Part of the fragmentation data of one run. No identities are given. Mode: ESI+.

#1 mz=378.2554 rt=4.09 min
83.087	472
95.087	370
133.101	354
143.107	338
147.049	440
169.131	354
170.105	417
173.157	417
185.086	362
189.113	480
192.063	472
193.136	433
208.908	385
217.146	787
226.929	346
241.027	409
250.187	378
276.155	378
278.164	378
286.074	574
307.186	330
314.193	417
333.143	354
351.178	511
359.242	999
359.946	354
361.282	503
363.151	393

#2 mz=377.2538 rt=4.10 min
120.943	207
125.102	216
131.079	451
143.107	230
159.134	293
195.116	211
202.106	235
217.143	207
229.033	207
245.116	207
248.131	336
271.258	178
274.167	230
279.187	235
280.097	187
298.125	327
317.012	173
317.157	178
325.201	509
333.223	187
340.007	187
341.236	235
344.235	442
359.245	999
360.240	399
361.225	298
375.175	240
377.249	259

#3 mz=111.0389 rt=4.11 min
97.029	934
99.015	999

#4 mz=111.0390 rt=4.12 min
79.016	402
87.010	117
88.020	714
89.026	688
99.010	688
100.033	182
102.003	999
111.040	908

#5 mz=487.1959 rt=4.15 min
133.081	213
157.066	269
167.103	309
170.079	309
179.117	320
191.067	330
219.148	350
221.109	269
230.162	233
233.040	223
233.082	279
237.078	254
239.133	294
261.101	274
266.129	264
267.119	320
268.157	218
275.106	228
307.147	213
325.142	999
371.027	345
406.258	274
409.204	228
437.206	233
451.288	264
453.279	228
458.300	259
485.229	223

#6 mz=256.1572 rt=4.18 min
89.054	124
105.039	157
142.080	197
145.100	191
145.132	48
149.069	176
163.076	999
164.075	230
174.983	70
178.158	191
201.863	164
214.925	118
221.106	30
227.091	148
239.125	330
240.152	145
241.098	166
245.063	118

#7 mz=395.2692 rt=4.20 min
109.066	95
118.088	999
119.092	141
123.087	101
125.093	89
132.987	125
143.108	89
147.114	91
149.132	87
159.915	74
165.089	116
202.935	131
245.153	95
309.147	89
313.137	85
318.245	125
331.216	82
333.212	76
334.105	89
337.121	87
343.030	125
356.184	78
358.243	99
360.274	106
373.141	87
375.044	154
379.314	80
393.214	215

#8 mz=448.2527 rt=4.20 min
101.058	431
109.102	500
116.002	386
125.100	416
151.073	560
151.115	394
156.091	583
165.020	409
169.087	431
173.081	500
175.117	401
189.107	772
197.009	416
203.116	409
207.134	500
226.950	379
227.125	492
243.125	409
251.125	386
257.117	386
335.193	386
375.240	394
391.324	371
414.227	999
416.658	394
418.714	477
433.229	492
433.264	424

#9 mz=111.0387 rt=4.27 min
96.510	532
98.511	972
99.014	999
99.532	504
108.536	486

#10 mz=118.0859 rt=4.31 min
117.682	559
118.088	999
118.108	593
118.172	85

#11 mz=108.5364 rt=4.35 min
81.520	300
97.518	294
98.511	999

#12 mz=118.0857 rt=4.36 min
113.962	142
118.086	999

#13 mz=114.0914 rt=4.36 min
76.058	194
114.092	999

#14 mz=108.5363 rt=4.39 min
89.502	398
97.515	717
98.011	999
98.512	528

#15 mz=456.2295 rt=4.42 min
111.060	177
137.059	139
183.101	149
199.096	180
211.093	184
233.116	173
239.128	333
245.137	229
246.044	149
249.147	166
267.120	159
268.131	194
270.107	173
270.173	163
277.058	177
285.134	153
291.110	142
303.130	194
313.134	198
321.006	156
337.194	170
397.099	153
402.226	163
410.187	139
424.895	194
454.237	243
454.275	166
456.231	999

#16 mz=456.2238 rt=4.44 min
101.058	891
117.072	907
121.101	753
123.080	723
161.063	999
165.092	922
171.092	723
179.053	584
219.145	738
239.118	507
240.103	600
251.197	538
273.046	615
293.176	630
310.175	876
310.880	784
331.212	630
337.106	630
362.110	630
367.151	569
374.167	553
404.213	661
409.132	569
414.979	707
417.279	553
437.252	692
446.298	723
454.296	768

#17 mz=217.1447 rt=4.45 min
107.086	577
125.102	520
135.076	634
155.072	430
176.950	227
183.100	235
183.146	268
184.105	430
188.116	382
191.122	430
193.015	366
199.133	300
202.078	390
217.148	999

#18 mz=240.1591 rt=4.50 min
81.065	400
98.102	407
105.033	385
153.133	333
163.072	488
167.070	303
194.176	215
195.119	429
223.109	407
226.980	81
240.157	999

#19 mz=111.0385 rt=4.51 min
79.018	968
87.001	553
97.030	999
99.011	907
102.033	845

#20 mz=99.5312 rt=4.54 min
75.492	117
81.068	483
97.028	999
99.528	533

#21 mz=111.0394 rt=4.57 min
87.000	999
96.012	395
98.895	155
99.012	410

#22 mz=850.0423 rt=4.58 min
221.080	311
267.175	305
317.221	274
322.922	286
326.167	372
331.227	268
340.935	341
387.147	402
425.137	317
433.271	286
472.962	378
484.243	268
495.122	262
503.883	299
512.208	262
532.223	292
542.078	311
548.303	286
585.034	353
646.808	299
649.146	360
656.159	268
675.960	396
793.252	280
807.998	999
809.016	414
846.443	360
847.704	268

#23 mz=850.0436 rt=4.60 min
164.026	327
175.039	389
236.954	296
254.970	302
302.006	271
361.150	278
367.167	278
370.243	413
374.417	308
423.818	296
432.026	314
435.267	271
439.212	450
447.883	308
591.166	284
650.083	290
662.448	358
673.081	284
673.845	290
678.958	296
683.982	314
687.271	278
756.592	382
802.140	284
807.993	999
817.703	278
829.433	284
847.413	401

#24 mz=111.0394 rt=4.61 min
88.028	148
88.873	226
91.026	419
96.010	419
97.028	438
99.013	999
100.033	496
105.017	354

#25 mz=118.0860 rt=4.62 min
77.647	139
118.087	999

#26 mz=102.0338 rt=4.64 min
84.959	348
89.797	321
99.531	999

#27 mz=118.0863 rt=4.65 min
101.064	275
118.086	999

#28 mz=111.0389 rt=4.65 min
91.028	999
97.929	692
99.014	166
100.031	500
109.037	909

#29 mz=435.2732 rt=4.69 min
83.049	105
182.056	340
183.178	335
188.086	220
197.132	204
202.106	178
203.114	335
243.140	261
254.158	371
264.249	167
268.164	330
277.128	235
283.096	288
323.204	141
337.070	356
350.891	350
352.857	115
381.225	183
393.297	288
394.196	188
396.841	272
402.206	199
415.178	199
415.255	188
422.309	194
433.265	282
433.337	152
435.271	999

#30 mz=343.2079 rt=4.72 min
124.997	158
143.108	241
163.070	162
182.195	259
183.178	210
225.112	171
240.232	999
240.270	193
240.300	70
241.239	425
260.199	202
278.964	96
286.074	237
289.169	39
291.198	210
292.189	285
309.203	136
316.004	259
335.113	263

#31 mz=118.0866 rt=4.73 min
82.176	244
118.085	999

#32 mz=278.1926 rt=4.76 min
105.070	222
149.023	291
149.137	307
151.090	328
169.129	254
171.138	328
172.136	206
173.094	301
191.082	338
193.097	238
196.976	206
219.113	312
225.175	180
233.131	190
237.103	317
252.206	264
260.145	291
263.261	32
278.195	999

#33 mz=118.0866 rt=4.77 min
118.085	999

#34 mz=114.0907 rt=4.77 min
82.279	24
114.090	999

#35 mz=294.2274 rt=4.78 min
109.062	574
115.070	231
125.102	564
158.963	361
161.111	481
161.131	194
171.097	555
171.134	897
172.139	490
173.898	278
177.014	435
179.165	490
185.134	555
209.047	601
253.009	240
275.188	601
275.301	222
276.176	259
277.211	999
278.244	444
282.168	509

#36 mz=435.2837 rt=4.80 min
99.045	428
108.045	598
113.057	722
139.052	455
152.862	348
164.916	375
189.110	999
199.832	446
210.896	348
215.056	321
227.127	294
229.118	508
231.174	321
245.066	321
282.188	508
291.039	339
328.937	491
365.272	366
372.193	446
372.224	339
373.233	330
386.655	455
399.239	517
403.247	393
433.060	303
433.213	428
433.249	446
433.283	303

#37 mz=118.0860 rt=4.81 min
118.038	181
118.086	999
118.109	319
118.287	50

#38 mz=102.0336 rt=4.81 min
84.955	366
88.021	999
97.026	535

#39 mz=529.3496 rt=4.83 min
99.077	185
123.086	265
127.100	157
140.066	160
173.113	261
191.141	191
201.093	153
203.179	157
246.019	171
252.115	164
285.171	181
291.167	160
293.172	181
300.223	219
334.062	153
357.931	157
391.187	164
407.309	171
411.238	240
424.297	223
468.954	181
493.327	157
497.274	157
500.751	160
512.312	146
527.253	265
527.308	359
529.349	999

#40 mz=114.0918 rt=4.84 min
100.868	156
114.091	999

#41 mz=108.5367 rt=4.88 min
87.004	504
88.317	264
97.510	124
98.513	999

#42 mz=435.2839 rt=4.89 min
95.087	76
97.098	65
121.039	134
125.096	99
127.114	79
128.112	66
139.049	602
159.116	63
160.997	66
184.102	59
189.119	68
191.138	63
223.139	63
233.231	72
259.158	72
261.218	57
263.077	55
266.146	52
279.227	57
280.261	73
302.687	64
365.751	87
395.225	51
399.259	51
414.915	68
417.272	70
433.366	56
435.284	999

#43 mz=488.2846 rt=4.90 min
88.882	325
112.047	471
121.101	341
151.112	366
163.114	341
175.077	487
177.027	585
187.114	333
213.113	487
227.133	999
235.126	414
243.041	349
255.211	552
283.163	398
337.179	414
342.890	390
344.929	333
408.839	447
413.074	341
419.247	341
431.200	414
433.320	455
451.259	333
452.290	398
453.246	357
454.247	341
469.673	422
473.230	536

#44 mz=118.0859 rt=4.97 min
118.086	999
118.124	182

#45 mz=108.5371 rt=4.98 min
82.050	67
89.773	97
97.510	343
98.514	999
98.581	138

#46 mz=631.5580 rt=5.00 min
140.068	361
163.067	539
182.104	383
213.125	369
214.232	326
227.130	376
237.078	475
245.144	404
264.058	404
271.157	418
279.154	312
298.283	312
316.288	999
338.274	489
340.154	326
367.151	333
383.963	439
503.125	432
546.103	383
553.192	376
559.353	390
576.316	369
577.361	390
587.248	326
591.253	397
617.328	361
617.802	482
629.324	347

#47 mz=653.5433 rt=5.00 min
140.064	346
167.039	263
189.055	320
193.156	365
210.971	288
250.262	275
298.277	340
305.179	346
338.115	371
338.267	999
340.273	333
377.995	346
434.128	307
442.756	653
463.884	282
509.324	346
516.148	269
516.216	327
547.270	269
567.350	314
568.146	371
575.262	333
579.226	307
595.098	275
598.361	275
635.384	333
650.382	359
651.374	480

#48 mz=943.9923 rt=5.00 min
159.084	168
178.054	160
179.085	153
201.124	214
241.160	156
258.937	244
288.170	179
305.061	233
307.106	214
316.283	214
330.193	195
338.129	164
399.146	160
409.269	164
484.221	206
492.864	160
493.990	202
509.136	156
521.854	164
537.174	168
567.346	217
615.171	156
633.895	229
643.183	160
696.065	187
853.270	160
883.485	172
943.996	999

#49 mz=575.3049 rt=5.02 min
106.052	359
196.104	359
199.091	422
201.076	366
213.115	999
215.126	366
227.128	703
228.134	457
245.134	633
258.934	345
259.161	373
287.125	387
303.147	394
360.855	345
384.220	401
386.870	387
387.085	457
388.216	457
401.217	654
415.226	401
443.275	401
521.259	359
538.340	366
557.292	640
558.298	661
573.294	795
573.345	352
573.372	443

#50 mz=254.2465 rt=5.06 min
85.061	272
87.047	431
95.087	505
101.062	284
129.089	301
169.101	352
172.099	114
176.036	278
195.130	210
209.176	193
222.118	380
235.129	290
237.182	255
237.222	261
254.249	999

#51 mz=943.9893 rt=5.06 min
148.960	117
205.116	112
302.217	144
347.226	133
355.086	146
466.057	120
483.303	112
493.275	117
498.254	179
545.142	144
568.260	133
606.157	109
606.284	109
615.373	112
627.569	179
631.360	144
652.021	125
660.996	109
664.148	107
674.289	115
715.144	117
736.793	179
783.039	125
813.032	109
887.709	123
893.701	109
941.315	115
943.990	999

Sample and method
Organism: Homo sapiens
Instrument: maXis
Method: C18 positive ESI, maXis Q-TOF
Treatment: common beauty products applied
Time: week 6.5
Material: skin swab, Foot
Clinical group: healthy
Project: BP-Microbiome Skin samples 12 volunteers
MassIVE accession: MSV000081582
